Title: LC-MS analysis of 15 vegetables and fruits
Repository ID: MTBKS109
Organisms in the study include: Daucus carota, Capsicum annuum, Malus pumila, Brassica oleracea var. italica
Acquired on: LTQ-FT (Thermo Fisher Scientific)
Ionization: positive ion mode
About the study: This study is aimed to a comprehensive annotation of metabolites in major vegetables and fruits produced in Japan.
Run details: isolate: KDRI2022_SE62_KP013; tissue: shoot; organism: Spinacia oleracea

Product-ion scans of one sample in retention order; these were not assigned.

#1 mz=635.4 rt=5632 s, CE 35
215.0: 104
234.9: 112
271.0: 120
278.2: 81
280.3: 76
297.3: 89
304.2: 245
305.0: 160
327.2: 239
381.2: 650
382.1: 825
431.6: 102
435.2: 99
456.7: 92
461.3: 89
504.1: 85
507.2: 113
537.4: 88
555.3: 129
575.4: 209
581.2: 98
589.3: 110
599.2: 644
607.2: 168
616.6: 305
617.3: 999
618.4: 268
619.2: 86

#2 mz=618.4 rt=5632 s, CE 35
209.1: 77
213.0: 91
225.1: 138
233.0: 188
263.1: 80
271.1: 107
275.3: 131
281.2: 100
285.2: 107
301.3: 104
311.1: 125
313.1: 81
335.4: 87
364.2: 138
365.5: 160
371.0: 78
383.4: 164
401.4: 75
414.3: 192
429.3: 80
431.4: 90
432.4: 75
490.1: 136
516.3: 76
549.4: 78
582.4: 601
599.5: 158
600.4: 999

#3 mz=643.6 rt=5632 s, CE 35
240.9: 57
335.3: 392
336.3: 106
339.7: 80
471.3: 49
481.3: 48
486.3: 71
493.2: 58
502.2: 50
527.4: 60
562.3: 50
569.6: 87
582.0: 139
582.8: 56
583.8: 46
594.2: 70
599.5: 170
600.2: 139
601.2: 84
607.4: 97
609.6: 84
610.4: 51
611.2: 277
612.3: 56
625.2: 999
626.1: 112
633.8: 69
643.2: 56

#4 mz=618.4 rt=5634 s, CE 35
209.0: 100
211.2: 79
221.1: 199
225.1: 204
233.1: 182
253.2: 75
255.3: 120
263.2: 88
270.1: 88
271.1: 150
285.1: 154
286.5: 79
287.3: 86
298.4: 75
300.2: 95
309.3: 76
365.3: 82
383.2: 191
401.4: 104
414.3: 157
431.1: 102
432.4: 142
439.3: 80
490.5: 205
549.5: 118
560.4: 75
582.4: 828
600.3: 999

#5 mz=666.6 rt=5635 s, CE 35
209.2: 180
235.2: 209
291.1: 281
311.1: 200
336.5: 193
345.1: 275
377.3: 190
382.2: 347
389.6: 181
405.2: 183
419.1: 263
434.3: 310
449.4: 246
492.4: 176
533.4: 233
568.6: 303
581.4: 221
586.8: 234
592.3: 184
607.1: 548
609.3: 170
614.6: 333
615.8: 180
617.4: 256
621.6: 175
634.5: 480
647.9: 309
648.6: 999

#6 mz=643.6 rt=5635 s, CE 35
295.3: 58
335.3: 140
336.7: 82
341.1: 51
349.4: 73
361.0: 88
371.3: 58
472.4: 91
497.3: 48
533.4: 52
553.1: 53
555.3: 55
556.1: 58
582.4: 50
583.2: 279
584.3: 74
593.2: 60
594.2: 53
597.2: 126
599.3: 101
601.1: 95
608.1: 51
611.3: 191
613.7: 69
625.3: 999
626.4: 275
629.5: 61
633.7: 56

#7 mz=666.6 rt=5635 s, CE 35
197.1: 95
259.2: 93
273.1: 107
279.2: 100
337.1: 77
345.1: 242
362.3: 76
375.3: 76
415.2: 110
417.2: 108
429.1: 72
437.3: 167
439.0: 95
469.4: 103
491.1: 103
513.2: 115
533.4: 78
535.6: 77
551.2: 115
590.3: 193
595.2: 203
605.5: 90
607.1: 304
617.9: 96
631.3: 206
648.3: 86
649.5: 999
650.5: 137

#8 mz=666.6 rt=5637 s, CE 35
275.1: 150
299.5: 106
300.8: 132
306.9: 156
310.1: 119
323.1: 104
345.2: 286
411.1: 98
415.1: 103
422.3: 156
435.7: 125
458.4: 161
490.0: 116
527.2: 101
576.2: 172
580.3: 178
605.7: 121
606.5: 225
607.3: 156
610.1: 391
614.8: 203
620.3: 218
632.6: 99
634.4: 226
635.2: 147
636.2: 219
648.3: 999
649.4: 156

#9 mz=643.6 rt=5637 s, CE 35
223.0: 46
261.6: 44
313.0: 52
335.4: 258
336.4: 147
349.3: 72
355.3: 80
372.3: 77
387.4: 53
428.2: 65
497.4: 45
539.1: 86
545.3: 64
555.3: 72
556.2: 57
582.2: 149
583.2: 181
584.6: 72
585.4: 59
593.3: 72
599.4: 105
607.1: 110
611.3: 123
612.4: 100
613.0: 46
616.6: 50
625.3: 999
626.4: 74

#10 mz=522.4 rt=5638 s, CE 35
184.0: 380
345.1: 81
346.1: 138
347.2: 87
504.4: 999

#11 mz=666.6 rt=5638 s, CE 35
213.0: 78
263.2: 73
285.3: 108
313.4: 75
315.2: 102
327.3: 75
345.2: 482
351.4: 107
382.3: 77
459.0: 99
498.0: 105
510.9: 151
535.4: 87
569.5: 110
573.5: 86
595.1: 110
596.5: 175
597.5: 104
604.4: 81
607.3: 182
614.6: 321
617.7: 105
621.3: 220
625.9: 232
634.9: 98
640.2: 123
649.4: 999
650.3: 144

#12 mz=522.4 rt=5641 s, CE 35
184.1: 400
345.0: 39
346.1: 99
347.2: 71
504.4: 999

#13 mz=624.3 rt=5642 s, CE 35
483.3: 477
503.2: 23
504.3: 33
518.2: 22
520.2: 61
545.3: 23
546.3: 32
563.3: 482
564.3: 999
565.3: 136
578.4: 44
579.3: 135
580.3: 286
581.3: 90
592.2: 41
596.2: 34
605.4: 40
606.3: 86
607.4: 34

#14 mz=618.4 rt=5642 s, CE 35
197.1: 119
214.8: 104
221.2: 112
222.0: 123
225.2: 108
234.3: 131
255.2: 172
256.4: 112
261.2: 143
270.1: 117
271.1: 117
274.1: 104
275.2: 120
285.1: 105
313.4: 120
316.1: 100
323.2: 101
400.3: 101
415.4: 188
418.2: 106
489.2: 159
491.2: 117
521.3: 166
550.5: 113
568.4: 182
583.3: 833
586.3: 119
601.3: 999

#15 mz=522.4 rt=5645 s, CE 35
184.0: 355
345.1: 24
346.0: 61
347.2: 30
504.4: 999

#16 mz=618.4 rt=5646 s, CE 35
221.0: 279
226.2: 119
233.2: 124
234.1: 156
255.2: 131
272.3: 124
275.2: 110
283.1: 117
296.3: 126
300.2: 106
337.7: 108
361.3: 156
363.2: 110
364.3: 119
365.2: 188
384.1: 151
397.4: 109
415.2: 203
433.3: 161
475.3: 122
477.5: 118
491.3: 147
503.6: 106
521.3: 158
565.5: 200
583.4: 999
600.7: 210
601.3: 968

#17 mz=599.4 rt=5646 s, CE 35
181.0: 48
195.0: 46
203.1: 39
207.1: 45
209.0: 57
221.0: 197
247.2: 50
275.1: 39
287.2: 64
299.2: 69
313.3: 42
365.3: 80
377.3: 58
387.5: 76
388.9: 41
391.3: 174
413.3: 49
419.3: 54
423.4: 39
427.0: 45
431.3: 132
507.3: 168
525.2: 79
539.3: 49
541.5: 80
543.5: 47
563.5: 90
581.3: 999

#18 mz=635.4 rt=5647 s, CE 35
213.0: 150
275.3: 78
295.0: 134
315.2: 84
326.4: 145
350.7: 84
354.2: 80
370.3: 75
382.3: 131
383.2: 358
407.1: 77
488.5: 82
489.4: 66
495.5: 117
543.5: 71
545.3: 146
561.1: 101
569.1: 233
577.3: 904
580.1: 80
587.0: 227
591.5: 120
600.3: 660
605.0: 85
605.7: 83
618.4: 999
619.2: 474
620.3: 72

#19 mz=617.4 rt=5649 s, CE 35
180.9: 38
206.9: 60
221.1: 59
223.2: 56
225.1: 33
233.1: 83
261.1: 63
263.1: 56
275.1: 37
299.1: 72
307.1: 52
325.3: 36
363.2: 36
364.4: 46
373.2: 35
377.4: 61
389.2: 50
391.4: 67
431.3: 226
499.3: 37
523.5: 41
525.2: 43
539.4: 34
559.4: 102
571.2: 35
581.4: 232
598.9: 182
599.5: 999

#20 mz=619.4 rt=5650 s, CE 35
181.3: 107
221.1: 197
224.3: 114
233.0: 193
237.1: 139
238.1: 99
256.0: 146
271.2: 97
275.8: 131
282.1: 98
286.2: 93
300.2: 121
336.2: 167
348.2: 97
350.4: 100
361.2: 172
365.2: 120
383.3: 239
384.4: 171
414.3: 173
415.2: 162
489.2: 133
491.4: 120
521.3: 132
565.3: 143
568.3: 234
583.4: 999
601.3: 690

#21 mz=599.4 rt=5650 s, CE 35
197.1: 43
221.1: 219
223.1: 40
247.1: 46
249.1: 64
261.1: 45
263.0: 43
287.0: 40
299.1: 66
373.3: 49
377.3: 42
379.2: 53
387.4: 74
391.3: 120
401.4: 40
413.2: 69
419.3: 61
423.3: 56
431.2: 125
441.3: 54
499.4: 53
507.3: 127
541.3: 51
543.3: 72
557.4: 46
563.5: 91
581.3: 999
582.4: 39

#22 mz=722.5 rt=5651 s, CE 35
247.2: 21
291.2: 110
335.2: 52
352.9: 28
379.1: 21
397.1: 28
529.2: 21
573.0: 24
579.2: 49
617.2: 21
661.2: 53
676.0: 23
705.3: 999

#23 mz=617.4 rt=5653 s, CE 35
183.2: 32
207.3: 37
221.1: 70
223.1: 44
235.1: 32
247.1: 32
261.2: 32
263.2: 35
275.2: 40
287.2: 47
307.0: 76
311.3: 39
319.2: 42
347.4: 36
365.4: 38
377.4: 40
391.3: 47
431.3: 238
481.5: 36
511.2: 42
523.5: 36
525.4: 36
541.4: 38
559.4: 68
561.3: 58
571.0: 37
581.4: 129
599.4: 999

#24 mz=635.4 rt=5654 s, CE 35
189.2: 52
219.1: 73
227.3: 48
235.1: 78
304.1: 87
305.2: 64
308.3: 90
335.1: 83
336.1: 50
346.1: 48
355.1: 55
381.2: 321
382.1: 540
415.5: 75
437.4: 61
471.5: 58
477.2: 59
503.1: 46
537.6: 98
571.3: 77
573.5: 54
575.4: 129
576.4: 149
577.4: 79
599.4: 474
603.2: 190
617.3: 999
618.3: 812

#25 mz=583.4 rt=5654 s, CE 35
197.1: 67
221.0: 106
227.1: 48
247.1: 49
249.0: 45
251.2: 57
261.0: 48
295.2: 48
323.2: 68
335.2: 50
343.3: 47
345.3: 48
348.9: 60
375.3: 55
389.2: 51
397.2: 71
403.3: 70
415.3: 63
421.4: 48
425.4: 71
481.4: 48
491.4: 292
503.6: 57
509.5: 121
524.9: 53
547.3: 103
564.9: 196
565.5: 999

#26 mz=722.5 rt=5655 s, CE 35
279.0: 28
291.2: 87
309.1: 33
335.1: 46
353.3: 32
485.1: 20
617.2: 34
661.2: 52
686.2: 26
703.9: 28
705.2: 999

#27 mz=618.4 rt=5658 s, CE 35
209.1: 156
221.0: 311
225.1: 276
233.1: 230
237.2: 169
247.1: 141
255.1: 196
261.2: 119
271.2: 216
287.2: 136
299.2: 155
345.3: 123
347.3: 158
360.3: 169
365.3: 215
383.1: 316
399.5: 140
414.4: 324
432.4: 146
475.2: 125
490.3: 344
549.3: 147
564.3: 156
567.4: 228
581.6: 150
582.4: 940
599.4: 285
600.5: 999

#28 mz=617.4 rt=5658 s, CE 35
181.1: 36
209.1: 39
221.0: 58
225.1: 54
247.3: 47
249.1: 47
263.3: 43
273.2: 45
291.0: 33
299.1: 43
306.9: 109
311.3: 35
335.3: 50
339.3: 31
363.2: 27
364.3: 28
375.5: 46
377.3: 69
391.2: 34
431.2: 197
443.3: 45
525.2: 49
541.5: 46
559.6: 107
561.4: 51
571.1: 67
581.5: 120
599.4: 999

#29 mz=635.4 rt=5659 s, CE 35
243.0: 45
247.3: 73
264.8: 46
304.2: 47
373.4: 44
380.7: 115
381.4: 133
382.3: 205
385.3: 48
391.3: 46
421.4: 47
431.0: 75
449.3: 54
493.5: 75
495.1: 45
547.4: 74
561.0: 131
575.2: 166
581.7: 101
589.5: 56
593.8: 60
599.1: 474
599.8: 102
600.7: 64
604.3: 47
616.6: 165
617.4: 999
618.4: 492

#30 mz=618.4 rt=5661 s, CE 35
197.1: 155
209.0: 128
221.2: 248
225.2: 181
233.2: 220
237.2: 130
255.1: 201
270.2: 168
273.1: 145
284.9: 133
286.0: 153
287.2: 128
291.2: 118
298.2: 122
299.1: 271
349.4: 113
360.3: 219
364.2: 118
381.2: 116
383.3: 185
401.4: 116
414.2: 265
490.3: 224
549.4: 121
567.5: 152
582.5: 796
599.8: 594
600.5: 999

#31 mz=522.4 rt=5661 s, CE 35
184.0: 351
185.0: 79
346.6: 22
347.2: 95
504.4: 268
505.4: 999

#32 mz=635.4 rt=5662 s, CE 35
283.1: 40
304.0: 64
342.4: 35
345.5: 70
380.4: 44
381.2: 191
382.2: 196
391.8: 46
401.0: 62
408.6: 33
431.3: 42
455.5: 57
491.1: 33
533.3: 60
548.3: 36
559.0: 39
561.3: 60
575.3: 184
576.3: 59
577.5: 69
585.2: 36
586.7: 33
589.4: 77
599.4: 444
603.4: 40
604.1: 49
617.2: 999
618.3: 560

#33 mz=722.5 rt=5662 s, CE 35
265.2: 21
291.2: 82
308.9: 26
335.1: 89
379.2: 24
579.0: 55
617.3: 45
661.3: 41
704.7: 180
705.4: 999

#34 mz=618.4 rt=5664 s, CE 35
193.0: 84
209.1: 104
211.2: 89
221.1: 205
225.2: 215
233.1: 122
247.1: 103
255.0: 175
271.1: 75
273.3: 95
275.2: 74
299.2: 112
306.9: 109
337.4: 118
347.2: 84
364.3: 93
365.3: 80
378.3: 80
383.1: 220
399.3: 95
414.3: 264
432.3: 107
490.3: 283
508.1: 104
564.4: 97
567.4: 138
582.5: 693
600.3: 999

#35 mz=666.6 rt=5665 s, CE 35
249.1: 104
267.0: 106
308.2: 218
325.3: 323
342.2: 178
379.3: 108
380.5: 105
402.4: 128
415.5: 165
435.3: 164
472.2: 312
476.4: 255
490.3: 164
512.1: 205
562.1: 244
564.5: 161
590.6: 109
592.5: 107
595.4: 159
607.5: 158
608.6: 178
613.2: 315
617.4: 189
620.0: 195
630.2: 135
635.0: 236
648.5: 999
649.4: 282

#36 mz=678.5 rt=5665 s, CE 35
265.0: 41
291.1: 59
309.0: 20
323.0: 22
335.1: 47
469.4: 22
535.2: 49
537.3: 43
617.3: 20
661.2: 999

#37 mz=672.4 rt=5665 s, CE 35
277.2: 22
321.2: 24
339.3: 65
357.2: 182
375.2: 999
393.2: 174
410.2: 29
519.2: 27
536.8: 35
537.4: 106
611.6: 22
654.1: 28

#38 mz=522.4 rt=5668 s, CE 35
184.0: 368
504.4: 999

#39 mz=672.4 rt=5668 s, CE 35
303.2: 23
329.2: 25
339.2: 79
357.3: 152
375.2: 999
393.1: 163
537.3: 125
653.4: 25
654.4: 27

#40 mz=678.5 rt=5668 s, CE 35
247.1: 36
291.2: 83
309.1: 33
335.1: 56
535.4: 40
537.4: 48
573.2: 38
617.2: 31
661.2: 999

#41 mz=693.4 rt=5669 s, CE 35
254.9: 158
275.4: 94
291.1: 579
298.7: 137
309.7: 123
315.3: 123
317.3: 117
377.3: 111
395.6: 141
397.2: 94
450.5: 133
493.3: 96
533.1: 107
545.2: 117
577.4: 165
594.5: 142
595.6: 290
612.4: 128
644.5: 124
647.3: 166
656.7: 185
657.5: 155
658.4: 154
661.2: 999
662.3: 422
674.5: 409
675.4: 376
676.2: 132

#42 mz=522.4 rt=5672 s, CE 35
184.0: 314
504.3: 999

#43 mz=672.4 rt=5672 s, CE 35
311.2: 21
339.3: 96
357.3: 151
375.2: 999
393.3: 150
519.4: 21
537.2: 146
653.7: 25

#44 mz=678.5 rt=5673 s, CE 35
221.0: 26
291.2: 93
335.1: 41
535.2: 34
537.1: 51
573.2: 57
617.3: 44
660.7: 142
661.3: 999

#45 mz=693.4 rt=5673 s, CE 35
291.3: 130
292.1: 154
333.3: 95
335.4: 176
367.2: 68
389.4: 79
441.1: 76
485.8: 76
527.3: 70
529.4: 133
533.5: 125
535.3: 202
593.5: 117
595.4: 137
607.4: 117
617.3: 100
618.4: 69
633.1: 89
640.6: 77
643.3: 68
649.2: 86
650.2: 104
656.3: 68
661.3: 999
673.5: 79
674.3: 107
675.5: 130
676.3: 85

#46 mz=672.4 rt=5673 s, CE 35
312.4: 21
331.3: 25
339.4: 64
340.4: 66
357.2: 128
358.2: 268
375.2: 627
376.3: 999
393.1: 134
394.3: 130
397.4: 28
410.4: 35
411.3: 29
466.0: 20
537.8: 80
538.4: 139
567.3: 28
575.4: 39
581.2: 29
615.2: 76
623.2: 36
638.0: 82
641.2: 49
654.3: 23
655.2: 78

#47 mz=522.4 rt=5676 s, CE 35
184.0: 322
504.4: 999

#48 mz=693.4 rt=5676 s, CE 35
237.2: 69
247.0: 87
279.0: 121
285.6: 78
291.2: 336
334.9: 118
366.5: 80
489.6: 84
517.8: 71
522.4: 71
529.3: 80
535.7: 74
536.3: 82
544.5: 85
562.2: 85
569.5: 74
584.6: 89
595.5: 128
626.4: 93
634.6: 100
647.8: 150
659.4: 77
660.6: 229
661.3: 999
662.4: 325
674.2: 84
675.0: 230
675.7: 303

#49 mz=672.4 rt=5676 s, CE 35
303.3: 21
310.2: 21
322.0: 23
330.4: 33
339.3: 84
340.3: 58
346.4: 34
357.4: 95
358.4: 169
375.2: 528
376.2: 999
393.2: 142
394.3: 174
502.5: 30
537.3: 43
538.3: 93
615.3: 37
641.0: 47
654.6: 54
655.5: 76

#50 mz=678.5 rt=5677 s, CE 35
291.2: 76
292.3: 66
335.1: 27
336.1: 27
352.9: 21
469.8: 20
538.4: 77
618.4: 29
661.4: 483
662.3: 999

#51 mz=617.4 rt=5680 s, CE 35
209.1: 50
221.1: 65
225.1: 60
233.0: 50
261.2: 60
291.3: 89
299.1: 78
300.1: 79
307.0: 403
309.5: 67
353.0: 234
377.3: 49
391.4: 64
429.3: 50
431.2: 157
491.3: 63
515.4: 103
522.3: 53
523.5: 88
525.2: 60
541.3: 56
559.4: 64
561.3: 141
571.1: 221
575.7: 67
581.4: 200
598.9: 114
599.5: 999
